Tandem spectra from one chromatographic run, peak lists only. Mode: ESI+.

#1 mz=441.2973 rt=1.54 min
{"mz_values": [441.298, 230.114, 231.117, 133.059, 185.164, 157.082, 315.155, 185.078, 369.214, 213.087, 370.218, 226.950, 233.144, 350.154, 161.016, 208.999, 373.224, 189.015, 220.932, 264.125, 340.206, 392.265],
 "intensity_values": [999, 376, 89, 70, 67, 51, 48, 46, 46, 33, 29, 26, 25, 15, 14, 13, 13, 13, 13, 13, 12, 12]}

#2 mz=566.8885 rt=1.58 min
{"mz_values": [152.104, 300.204, 292.918, 441.300, 310.142, 221.955, 307.115, 369.199, 283.176, 418.018, 411.757, 187.110, 264.140, 330.178, 359.150, 153.963, 261.124, 395.214, 344.155, 277.124, 324.154, 263.129],
 "intensity_values": [999, 379, 368, 368, 362, 304, 304, 293, 287, 281, 253, 247, 235, 235, 235, 230, 218, 218, 212, 207, 207, 201]}

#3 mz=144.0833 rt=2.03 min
{"mz_values": [144.079, 115.053, 117.056, 117.067, 142.064, 116.057, 127.053, 128.048, 103.052, 118.063, 129.054, 102.045],
 "intensity_values": [999, 993, 574, 488, 171, 150, 123, 113, 71, 61, 37, 32]}

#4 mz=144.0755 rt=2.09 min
{"mz_values": [115.053, 144.079, 117.056, 117.067, 116.057, 142.064, 127.053, 128.049, 118.062, 103.052, 129.054],
 "intensity_values": [999, 941, 555, 454, 155, 149, 123, 86, 60, 51, 37]}

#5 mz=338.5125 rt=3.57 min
{"mz_values": [244.166, 244.128, 143.116, 110.070, 129.100, 240.126, 171.113, 245.130, 226.129, 312.151, 233.129, 147.113, 298.154, 261.124, 147.073, 104.051, 130.050, 184.109, 217.135, 130.086, 136.074, 264.122],
 "intensity_values": [999, 857, 558, 393, 373, 330, 238, 211, 182, 158, 156, 130, 114, 104, 95, 88, 87, 86, 85, 84, 81, 79]}

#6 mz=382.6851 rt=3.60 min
{"mz_values": [244.165, 167.081, 196.061, 185.092, 217.133, 147.112, 195.076, 102.054, 129.100, 120.079, 178.049, 130.084, 245.129, 245.167, 181.095, 213.087, 110.070, 226.156, 259.076, 328.164, 115.039, 264.134],
 "intensity_values": [999, 658, 436, 328, 323, 295, 267, 261, 248, 244, 212, 202, 191, 175, 168, 167, 146, 138, 128, 123, 99, 97]}

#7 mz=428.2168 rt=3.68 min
{"mz_values": [422.213, 380.170, 217.118, 314.170, 380.673, 422.880, 428.219, 101.070, 296.160, 356.179, 104.052, 269.107, 316.141, 314.832, 205.080, 323.831, 315.173, 363.178, 324.656, 397.166, 218.121, 302.144],
 "intensity_values": [999, 491, 434, 285, 251, 227, 135, 129, 112, 100, 90, 84, 82, 79, 77, 77, 75, 74, 72, 71, 66, 63]}

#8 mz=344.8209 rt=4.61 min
{"mz_values": [245.128, 271.274, 339.834, 271.777, 262.761, 198.148, 226.144, 120.079, 246.131, 254.247, 340.337, 124.074, 154.072, 263.264, 95.084, 217.132, 116.069, 331.321, 344.821, 343.189, 110.069, 142.086],
 "intensity_values": [999, 914, 308, 305, 296, 286, 257, 247, 209, 188, 165, 163, 151, 139, 131, 118, 115, 101, 88, 86, 77, 75]}

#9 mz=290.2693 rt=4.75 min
{"mz_values": [116.069, 110.069, 251.150, 223.155, 178.134, 252.153, 117.072, 111.073, 224.159, 138.065],
 "intensity_values": [999, 785, 507, 403, 75, 71, 57, 47, 47, 36]}

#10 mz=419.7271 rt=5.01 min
{"mz_values": [230.113, 337.223, 365.218, 155.080, 213.087, 183.149, 217.133, 399.202, 245.128, 231.116, 252.134, 133.060, 338.226, 366.221, 240.170],
 "intensity_values": [999, 274, 243, 129, 121, 120, 120, 104, 99, 96, 96, 58, 52, 51, 39]}

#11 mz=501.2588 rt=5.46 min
{"mz_values": [480.488, 230.113, 116.069, 481.493, 229.154, 240.748, 215.139, 136.074, 173.128, 241.250, 213.087, 400.717, 463.462, 231.114, 482.495, 261.122, 358.135, 233.129, 244.128, 226.119, 133.060, 365.219],
 "intensity_values": [999, 623, 621, 370, 263, 256, 221, 135, 92, 82, 74, 70, 66, 66, 64, 61, 54, 53, 53, 53, 52, 48]}

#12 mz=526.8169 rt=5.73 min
{"mz_values": [526.816, 229.154, 441.764, 442.264, 116.070, 230.157, 524.279, 425.209, 474.743, 302.149, 461.268, 413.981, 524.777, 470.276, 470.776, 213.123, 171.112, 425.704, 398.743, 169.133, 442.769, 412.744],
 "intensity_values": [999, 770, 351, 153, 112, 107, 84, 83, 69, 60, 59, 59, 53, 51, 50, 49, 48, 47, 45, 43, 42, 41]}

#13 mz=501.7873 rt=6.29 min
{"mz_values": [229.155, 383.229, 185.165, 213.159, 136.074, 376.223, 501.786, 286.177, 384.231, 244.130, 245.128, 399.202, 155.081, 498.009, 217.133, 230.158, 499.013, 116.069, 183.149, 261.122, 473.275, 214.162],
 "intensity_values": [999, 600, 406, 370, 238, 185, 184, 174, 170, 170, 170, 169, 135, 134, 122, 116, 114, 106, 84, 81, 62, 55]}

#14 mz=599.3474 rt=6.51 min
{"mz_values": [473.275, 474.278, 230.113, 360.190, 376.223, 342.181, 331.161, 120.080, 296.197, 116.070, 326.208, 572.342, 395.265, 229.154, 475.280, 527.282, 217.132, 411.739, 533.799, 430.229, 132.101, 197.128],
 "intensity_values": [999, 250, 188, 111, 107, 93, 91, 83, 82, 76, 75, 72, 68, 65, 60, 56, 54, 51, 50, 47, 47, 46]}

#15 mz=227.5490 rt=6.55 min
{"mz_values": [190.032, 120.043, 178.032, 114.035, 183.059, 95.083, 95.059, 191.036, 161.071, 137.004, 165.049, 173.071, 113.028, 112.020, 100.020, 142.031, 180.048, 130.037, 153.048, 138.034, 99.012, 154.029],
 "intensity_values": [999, 467, 364, 256, 175, 147, 141, 138, 133, 130, 129, 123, 110, 103, 93, 86, 83, 77, 74, 74, 70, 62]}

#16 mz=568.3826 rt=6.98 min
{"mz_values": [568.382, 312.227, 411.296, 199.143, 116.068, 298.212, 171.149, 213.159, 510.302, 412.301, 244.131, 313.232, 229.154, 306.216, 129.103, 465.282, 239.176, 356.228, 183.149, 230.111, 274.192, 360.194],
 "intensity_values": [999, 133, 116, 44, 38, 32, 28, 25, 24, 19, 18, 15, 15, 15, 12, 12, 11, 10, 10, 9, 9, 9]}

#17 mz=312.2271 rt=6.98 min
{"mz_values": [105.068, 95.082, 109.099, 128.031, 129.102, 190.032, 107.083, 158.060, 171.149, 116.066, 178.028, 144.079, 165.127, 205.133, 160.051, 121.026, 160.093, 107.047, 96.044, 161.134, 99.078, 133.099],
 "intensity_values": [999, 840, 719, 659, 598, 579, 560, 467, 425, 420, 420, 416, 397, 392, 383, 369, 364, 359, 355, 345, 341, 336]}

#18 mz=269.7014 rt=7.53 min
{"mz_values": [252.232, 230.191, 235.206, 234.221, 124.110, 240.231, 95.084, 240.732, 121.099, 100.074, 144.079, 120.080, 253.233, 107.084, 122.060, 119.082, 248.201, 231.191, 133.098, 149.149, 98.095, 266.209],
 "intensity_values": [999, 206, 192, 190, 183, 145, 143, 126, 125, 116, 109, 106, 78, 75, 70, 69, 61, 58, 53, 51, 50, 50]}

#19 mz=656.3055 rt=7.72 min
{"mz_values": [326.243, 425.311, 159.092, 538.396, 213.159, 120.079, 312.228, 185.164, 273.123, 290.149, 349.154, 327.247, 426.315, 334.154, 539.399, 306.160, 196.132, 160.095, 437.218, 175.086, 142.085, 295.202],
 "intensity_values": [999, 698, 619, 478, 453, 368, 307, 213, 203, 198, 167, 166, 166, 122, 121, 85, 84, 64, 56, 56, 51, 50]}

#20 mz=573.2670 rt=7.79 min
{"mz_values": [326.243, 213.159, 340.259, 573.269, 453.342, 227.175, 185.163, 245.185, 102.065, 133.085, 146.093, 570.424, 177.111, 327.245, 109.074, 199.181, 142.085, 124.080, 168.107, 100.109, 341.259, 114.090],
 "intensity_values": [999, 810, 592, 583, 500, 389, 280, 257, 246, 233, 197, 190, 189, 173, 165, 159, 139, 138, 128, 125, 122, 120]}

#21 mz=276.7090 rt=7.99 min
{"mz_values": [150.129, 185.165, 213.159, 114.089, 196.134, 220.168, 182.116, 164.128, 142.085, 214.162, 186.170, 227.176, 206.169, 154.121, 197.136, 97.099],
 "intensity_values": [999, 509, 507, 455, 278, 182, 161, 110, 84, 62, 57, 54, 44, 44, 38, 31]}

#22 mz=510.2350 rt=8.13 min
{"mz_values": [133.084, 280.143, 177.110, 326.241, 102.065, 308.140, 124.080, 138.096, 131.087, 510.233, 146.094, 175.112, 144.079, 131.068, 101.058, 191.126, 109.074, 230.109, 107.964, 182.121, 426.307, 103.073],
 "intensity_values": [999, 614, 542, 317, 296, 296, 236, 214, 201, 188, 185, 182, 174, 164, 156, 145, 140, 136, 135, 128, 126, 108]}

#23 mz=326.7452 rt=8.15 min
{"mz_values": [114.089, 185.165, 150.128, 142.085, 213.159, 196.132, 95.084, 115.094, 105.068, 220.165, 100.075, 186.167, 178.030, 143.087, 129.104, 109.098, 190.030, 121.100, 241.156, 164.128, 210.877, 171.143],
 "intensity_values": [999, 479, 414, 382, 304, 216, 165, 161, 150, 132, 105, 94, 82, 73, 72, 67, 65, 63, 59, 58, 56, 54]}

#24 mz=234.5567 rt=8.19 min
{"mz_values": [190.031, 134.095, 139.031, 120.042, 95.058, 121.074, 130.064, 97.099, 119.066, 122.094, 138.037, 128.014, 115.024, 146.978, 160.912, 167.937, 151.107, 136.083, 144.040, 121.100, 138.014, 167.067],
 "intensity_values": [999, 682, 579, 554, 524, 439, 439, 408, 408, 402, 359, 335, 329, 305, 305, 305, 292, 286, 286, 280, 280, 280]}

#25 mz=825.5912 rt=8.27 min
{"mz_values": [340.259, 453.343, 326.244, 439.328, 133.085, 341.263, 821.522, 177.111, 665.493, 454.344, 196.135, 107.964, 129.089, 327.247, 566.432, 820.516, 213.157, 124.078, 191.128, 440.324, 227.174, 142.086],
 "intensity_values": [999, 577, 466, 293, 264, 260, 241, 190, 189, 185, 183, 168, 167, 139, 133, 132, 123, 115, 113, 94, 93, 92]}

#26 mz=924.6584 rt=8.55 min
{"mz_values": [326.243, 439.328, 440.330, 327.246, 552.411, 651.482, 213.158, 196.132, 764.563, 553.413, 652.485, 765.566, 142.085, 185.165],
 "intensity_values": [999, 673, 209, 182, 128, 128, 101, 88, 63, 48, 42, 41, 37, 33]}

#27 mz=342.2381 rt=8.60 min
{"mz_values": [100.110, 102.089, 157.136, 196.133, 340.257, 198.148, 95.084, 227.179, 199.181, 235.181, 238.251, 101.113, 114.090, 133.097, 161.132, 122.094, 229.155, 121.098, 105.067, 111.080, 239.256, 147.093],
 "intensity_values": [999, 674, 338, 335, 318, 285, 197, 194, 176, 127, 125, 116, 110, 105, 105, 102, 102, 98, 88, 84, 80, 76]}

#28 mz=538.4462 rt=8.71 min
{"mz_values": [538.445, 133.085, 177.112, 121.099, 124.079, 109.074, 95.084, 102.066, 439.392, 131.087, 146.092, 103.074, 153.100, 457.406, 147.101, 125.094, 161.132, 109.099, 168.107, 144.077, 101.058, 135.116],
 "intensity_values": [999, 295, 157, 146, 138, 116, 110, 104, 88, 83, 75, 72, 61, 57, 57, 55, 55, 51, 48, 44, 41, 39]}

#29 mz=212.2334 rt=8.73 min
{"mz_values": [98.059, 114.090, 212.237, 183.144, 103.052, 128.000, 184.152, 154.086, 145.073, 109.074, 123.116, 152.899, 98.974, 105.066, 105.932, 143.087, 189.066, 135.120, 129.991, 119.057, 138.126, 111.089],
 "intensity_values": [999, 814, 473, 429, 263, 258, 249, 234, 224, 219, 214, 205, 200, 190, 190, 185, 185, 180, 175, 171, 171, 166]}

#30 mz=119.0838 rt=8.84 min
{"mz_values": [119.083, 115.054, 104.060, 103.051, 117.068, 109.941, 103.981, 95.046, 99.945, 116.034],
 "intensity_values": [999, 868, 790, 646, 509, 503, 176, 157, 144, 78]}

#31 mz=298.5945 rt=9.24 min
{"mz_values": [144.079, 190.032, 145.083, 117.068, 143.073, 256.059, 178.034, 173.071, 191.036, 295.053, 120.043],
 "intensity_values": [999, 241, 174, 75, 57, 55, 54, 50, 42, 36, 31]}

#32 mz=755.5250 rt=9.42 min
{"mz_values": [398.264, 267.170, 133.084, 285.181, 511.347, 177.111, 399.266, 244.264, 103.073, 131.087, 370.270, 512.358, 185.128, 226.253, 214.144, 624.434, 199.181, 161.107, 102.065, 144.079, 153.102, 175.111],
 "intensity_values": [999, 936, 583, 455, 440, 347, 331, 314, 247, 244, 238, 231, 181, 172, 171, 161, 149, 146, 145, 132, 132, 128]}

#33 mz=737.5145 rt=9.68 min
{"mz_values": [398.266, 133.084, 511.348, 267.173, 195.112, 624.429, 129.089, 191.128, 131.089, 143.105, 399.269, 160.111, 240.268, 258.276, 370.268, 151.083, 173.119, 175.117, 625.433, 101.058, 176.119, 699.437],
 "intensity_values": [999, 633, 580, 398, 273, 266, 261, 251, 232, 232, 223, 218, 218, 204, 201, 199, 196, 196, 192, 163, 149, 149]}

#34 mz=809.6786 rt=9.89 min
{"mz_values": [552.410, 227.175, 273.122, 553.418, 203.139, 340.259, 499.290, 267.171, 357.145, 199.180, 298.211, 240.267, 382.236, 386.203, 258.278, 574.389, 380.254, 701.422, 387.260, 453.340, 612.375, 495.318],
 "intensity_values": [999, 762, 574, 506, 479, 427, 427, 385, 343, 337, 329, 308, 306, 271, 258, 252, 248, 246, 229, 227, 210, 206]}

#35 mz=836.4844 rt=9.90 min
{"mz_values": [836.491, 398.266, 511.348, 624.433, 227.176, 267.169, 283.197, 285.181, 396.284, 133.084, 625.442, 107.965, 613.420, 832.523, 719.439, 765.447, 565.321, 357.141, 411.296, 737.508, 117.052, 178.108],
 "intensity_values": [999, 365, 261, 248, 198, 195, 168, 163, 138, 132, 114, 103, 91, 88, 86, 86, 82, 81, 81, 81, 79, 79]}

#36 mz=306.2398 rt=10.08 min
{"mz_values": [306.240, 303.277, 304.299, 212.236, 136.098, 291.245, 254.871, 105.067, 145.083, 213.239, 151.073, 157.108, 122.077, 266.126, 304.342, 208.014, 129.066, 149.105, 140.014, 263.206, 103.051, 109.099],
 "intensity_values": [999, 172, 149, 131, 68, 53, 49, 39, 37, 36, 28, 28, 28, 25, 25, 25, 24, 24, 24, 24, 23, 22]}

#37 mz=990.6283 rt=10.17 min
{"mz_values": [717.453, 990.642, 816.521, 817.521, 718.463, 371.158, 443.203, 398.263, 510.259, 818.535, 369.219, 719.339, 473.279, 511.256, 499.275, 556.425, 804.358, 357.153, 444.216, 524.238, 835.350, 455.152],
 "intensity_values": [999, 559, 404, 391, 279, 233, 226, 163, 161, 161, 156, 133, 128, 120, 118, 118, 110, 108, 108, 108, 108, 103]}

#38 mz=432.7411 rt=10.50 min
{"mz_values": [95.084, 373.219, 316.677, 374.220, 317.677, 317.178, 373.720, 239.174, 375.218, 196.133, 409.176, 410.176, 408.178, 260.135, 374.722, 318.175, 307.673, 432.742, 127.085, 326.683, 168.138, 411.171],
 "intensity_values": [999, 854, 774, 742, 638, 590, 426, 351, 288, 252, 245, 210, 208, 196, 190, 188, 187, 179, 178, 175, 174, 160]}

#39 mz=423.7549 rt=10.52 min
{"mz_values": [388.236, 423.754, 388.737, 332.192, 365.233, 331.694, 308.690, 95.083, 365.734, 309.190, 367.709, 332.693, 317.695, 379.232, 414.743, 196.132, 389.239, 318.196, 368.211, 227.121, 266.147, 318.697],
 "intensity_values": [999, 909, 476, 391, 371, 314, 306, 192, 160, 138, 127, 125, 124, 119, 100, 73, 66, 58, 56, 56, 55, 53]}

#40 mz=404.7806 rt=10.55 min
{"mz_values": [203.138, 267.170, 95.084, 227.174, 196.133, 380.253, 298.212, 185.128, 398.265, 316.222, 199.180, 157.133, 271.200, 168.138, 239.175, 340.259, 268.169, 285.181, 387.259, 381.256, 204.142, 339.201],
 "intensity_values": [999, 946, 861, 629, 481, 459, 421, 365, 313, 305, 289, 240, 202, 200, 185, 180, 153, 131, 127, 118, 103, 87]}

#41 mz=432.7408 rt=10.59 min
{"mz_values": [432.738, 316.677, 374.218, 157.084, 373.720, 373.217, 140.066, 95.084, 226.950, 375.216, 408.736, 317.177, 317.678, 423.729, 375.721, 239.176, 196.131, 374.723, 320.252, 422.727, 364.213, 149.021],
 "intensity_values": [999, 654, 579, 410, 315, 311, 263, 256, 218, 214, 214, 211, 209, 190, 183, 180, 174, 170, 147, 146, 131, 129]}

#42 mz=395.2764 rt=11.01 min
{"mz_values": [144.079, 251.246, 393.271, 395.278, 155.042, 252.249, 119.083, 107.964, 129.101, 177.093, 391.330, 135.080, 263.249, 308.253, 303.283, 107.089, 123.076, 362.331, 293.054, 309.259, 121.061, 376.248],
 "intensity_values": [999, 705, 564, 326, 214, 211, 174, 158, 141, 140, 124, 118, 116, 110, 78, 77, 76, 69, 65, 65, 64, 62]}

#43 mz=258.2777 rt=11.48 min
{"mz_values": [183.091, 156.081, 184.093, 105.067, 154.062, 240.269, 128.060, 130.067, 110.960, 115.963, 167.072, 144.080, 190.872, 241.266, 226.095, 107.044, 131.973, 243.091, 104.049, 143.061, 126.091, 256.262],
 "intensity_values": [999, 362, 178, 170, 162, 148, 131, 121, 115, 107, 99, 95, 95, 95, 91, 89, 89, 89, 77, 77, 73, 73]}

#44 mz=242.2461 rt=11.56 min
{"mz_values": [242.248, 107.964, 102.088, 120.079, 200.869, 148.118, 191.177, 144.042, 105.045, 139.118, 96.958, 116.948, 128.957, 240.270, 95.084, 144.078, 126.966, 131.072, 206.134, 96.087, 151.977, 197.868],
 "intensity_values": [999, 440, 370, 327, 185, 164, 164, 156, 149, 149, 145, 145, 145, 145, 131, 131, 124, 120, 120, 116, 116, 116]}

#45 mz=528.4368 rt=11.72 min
{"mz_values": [244.263, 357.347, 226.253, 267.170, 339.336, 358.349, 154.086, 245.265, 227.256, 239.175, 510.422, 172.096, 511.428, 359.354, 223.144, 133.084, 340.343, 144.102, 285.178],
 "intensity_values": [999, 869, 684, 344, 179, 162, 161, 114, 99, 98, 93, 80, 50, 48, 48, 43, 43, 34, 34]}

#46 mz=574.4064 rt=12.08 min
{"mz_values": [227.175, 517.866, 196.133, 518.366, 267.171, 203.138, 199.181, 298.213, 168.135, 574.405, 340.259, 133.084, 371.228, 308.257, 570.455, 461.823, 524.380, 309.236, 308.201, 461.323, 398.272, 288.917],
 "intensity_values": [999, 864, 739, 728, 691, 492, 428, 424, 376, 376, 374, 327, 308, 298, 298, 277, 277, 273, 254, 254, 240, 236]}

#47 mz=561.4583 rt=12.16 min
{"mz_values": [292.224, 326.244, 213.160, 107.965, 158.963, 279.163, 520.407, 371.327, 141.114, 129.987, 293.225, 327.244, 427.297, 184.888, 226.949, 439.333, 191.029, 546.425, 393.308, 440.191, 228.073, 192.120],
 "intensity_values": [999, 398, 182, 179, 146, 134, 134, 120, 115, 113, 111, 103, 92, 87, 81, 77, 68, 66, 65, 64, 63, 60]}

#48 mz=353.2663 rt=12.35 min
{"mz_values": [353.264, 135.002, 129.988, 112.025, 99.018, 215.036, 107.068, 195.128, 227.046, 309.153, 109.102, 260.722, 158.072, 124.110, 126.127, 163.145, 239.146, 351.342, 155.018, 249.221, 214.029, 112.987],
 "intensity_values": [999, 792, 663, 534, 517, 491, 474, 474, 474, 474, 465, 422, 405, 396, 396, 396, 396, 396, 388, 388, 379, 370]}

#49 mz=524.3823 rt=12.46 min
{"mz_values": [359.244, 141.112, 359.745, 360.243, 133.084, 360.742, 327.199, 358.246, 240.128, 241.020, 142.115, 239.234, 107.965, 522.598, 177.117, 361.244, 99.115, 144.077, 166.089, 353.264, 463.234, 167.083],
 "intensity_values": [999, 839, 704, 401, 332, 250, 247, 234, 218, 206, 185, 157, 106, 106, 99, 99, 92, 90, 75, 75, 73, 64]}

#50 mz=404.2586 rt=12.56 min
{"mz_values": [311.294, 312.297, 400.377, 401.379, 195.123, 313.301, 133.085, 402.386, 95.083, 313.275],
 "intensity_values": [999, 375, 230, 130, 87, 83, 44, 43, 34, 32]}

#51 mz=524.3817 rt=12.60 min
{"mz_values": [359.244, 313.273, 239.236, 360.242, 359.746, 360.743, 479.251, 405.214, 95.083, 240.129, 314.277, 361.244, 407.211, 461.238, 240.240, 123.115, 403.215, 387.203, 481.248, 331.282, 241.023, 241.125],
 "intensity_values": [999, 512, 396, 382, 292, 232, 228, 202, 190, 178, 111, 111, 111, 103, 97, 95, 94, 93, 92, 79, 71, 68]}

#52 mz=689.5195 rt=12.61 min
{"mz_values": [354.269, 353.265, 355.271, 359.243, 359.745, 360.243, 313.273, 239.236, 356.274, 524.382, 358.245, 525.383, 360.743, 524.884, 331.283, 479.250],
 "intensity_values": [999, 725, 604, 259, 106, 101, 86, 83, 77, 68, 36, 36, 36, 35, 32, 31]}

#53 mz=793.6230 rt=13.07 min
{"mz_values": [221.174, 250.178, 266.172, 408.308, 222.179, 220.166, 362.304, 164.104, 178.118, 251.179, 206.152, 226.953, 294.166, 249.168, 192.135, 248.164, 151.092, 267.174, 95.031],
 "intensity_values": [999, 805, 229, 136, 134, 85, 80, 71, 68, 66, 55, 47, 45, 41, 40, 40, 40, 37, 36]}

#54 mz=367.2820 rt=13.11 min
{"mz_values": [226.250, 367.280, 294.316, 149.043, 148.083, 100.075, 96.918, 266.247, 184.886, 107.964, 253.954, 266.992, 133.062, 132.102, 255.103, 277.124, 115.033, 130.031, 278.284, 286.918, 195.065, 144.080],
 "intensity_values": [999, 999, 570, 543, 375, 362, 355, 355, 335, 329, 309, 309, 302, 282, 275, 268, 261, 255, 255, 255, 248, 241]}

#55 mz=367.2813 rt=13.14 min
{"mz_values": [367.283, 226.250, 285.012, 365.136, 107.968, 119.006, 309.104, 164.059, 95.083, 302.989, 109.103, 141.118, 245.163, 257.265, 108.051, 305.995, 245.244, 308.288, 161.934, 178.031, 184.891, 257.166],
 "intensity_values": [999, 369, 206, 206, 183, 183, 149, 137, 126, 126, 120, 120, 120, 117, 115, 115, 112, 112, 109, 109, 109, 109]}

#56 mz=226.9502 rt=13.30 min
{"mz_values": [137.962, 130.064, 96.935, 131.069, 126.966, 144.079, 95.085, 114.090, 141.933, 117.057, 118.064, 114.949, 131.949, 97.946, 155.976, 138.969, 156.982, 165.077, 116.971, 103.052, 97.934, 165.974],
 "intensity_values": [999, 973, 798, 629, 619, 465, 423, 418, 407, 396, 391, 380, 344, 322, 280, 270, 259, 248, 243, 238, 233, 222]}

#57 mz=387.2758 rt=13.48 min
{"mz_values": [241.021, 95.083, 341.306, 208.996, 210.990, 148.973, 385.292, 166.986, 341.198, 343.194, 152.985, 267.267, 254.143, 387.271, 109.098, 243.022, 342.205, 104.946, 255.145, 146.969, 383.302, 231.014],
 "intensity_values": [999, 854, 425, 398, 398, 368, 326, 320, 275, 255, 247, 245, 229, 186, 184, 184, 180, 178, 156, 154, 154, 138]}

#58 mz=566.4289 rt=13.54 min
{"mz_values": [226.951, 362.927, 387.276, 388.274, 371.227, 564.607, 430.913, 107.965, 294.938, 158.965, 133.086, 267.265, 387.777, 157.121, 298.345, 117.092, 268.268, 140.067, 265.960, 227.956, 388.776, 206.141],
 "intensity_values": [999, 367, 199, 179, 158, 122, 113, 106, 98, 83, 78, 78, 78, 71, 63, 60, 56, 54, 54, 52, 52, 50]}

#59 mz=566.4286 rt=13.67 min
{"mz_values": [387.275, 387.778, 341.304, 388.273, 267.269, 507.283, 254.144, 433.247, 389.277, 489.272, 415.238, 388.776, 359.317, 226.949, 566.427, 508.283, 385.779, 564.607, 255.148, 563.367, 435.239, 342.308],
 "intensity_values": [999, 453, 390, 350, 301, 219, 191, 159, 116, 111, 90, 88, 81, 78, 75, 72, 72, 58, 57, 57, 56, 54]}

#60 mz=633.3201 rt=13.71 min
{"mz_values": [633.322, 119.084, 120.088, 226.952, 580.313, 158.965, 129.054, 613.350, 134.067, 631.469, 581.318, 158.067, 171.115, 107.964, 115.074, 133.100, 130.000, 243.105, 294.158, 114.090, 111.041, 133.084],
 "intensity_values": [999, 724, 231, 159, 90, 60, 54, 41, 39, 38, 36, 35, 32, 31, 29, 29, 27, 27, 27, 26, 25, 25]}

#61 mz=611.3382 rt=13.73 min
{"mz_values": [119.084, 609.337, 283.261, 133.086, 226.952, 310.313, 183.172, 135.080, 221.134, 129.053, 608.606, 184.888, 111.041, 463.307, 329.233, 382.302, 471.178, 95.083, 464.311, 120.086, 311.295, 309.280],
 "intensity_values": [999, 811, 768, 395, 305, 284, 278, 259, 244, 225, 222, 219, 216, 216, 213, 210, 210, 204, 194, 176, 176, 166]}

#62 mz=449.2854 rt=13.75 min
{"mz_values": [381.298, 382.299, 106.949, 158.963, 107.964, 184.888, 226.949, 184.949, 129.986, 242.925, 283.199, 238.903, 403.277, 164.919, 243.940, 128.155, 149.105, 175.955, 199.129, 239.154, 407.411, 161.029],
 "intensity_values": [999, 172, 161, 157, 121, 109, 83, 75, 74, 74, 64, 54, 54, 51, 51, 50, 48, 48, 48, 43, 43, 41]}

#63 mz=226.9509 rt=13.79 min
{"mz_values": [96.936, 114.947, 130.063, 117.056, 109.967, 127.974, 137.960, 118.061, 145.086, 144.080, 117.977, 166.977, 146.097, 155.972, 184.003, 153.960, 125.997, 142.952, 126.966, 139.966, 105.044, 184.886],
 "intensity_values": [999, 529, 507, 371, 358, 294, 270, 267, 254, 248, 224, 160, 147, 147, 142, 125, 123, 120, 115, 115, 112, 104]}

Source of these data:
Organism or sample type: Xenorhabdus
Mass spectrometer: impact
Preparation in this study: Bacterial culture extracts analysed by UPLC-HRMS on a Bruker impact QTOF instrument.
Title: Xenorhabdus Photorhabdus GoetheUni
Tags: Xenorhabdus, Photorhabus
Accession: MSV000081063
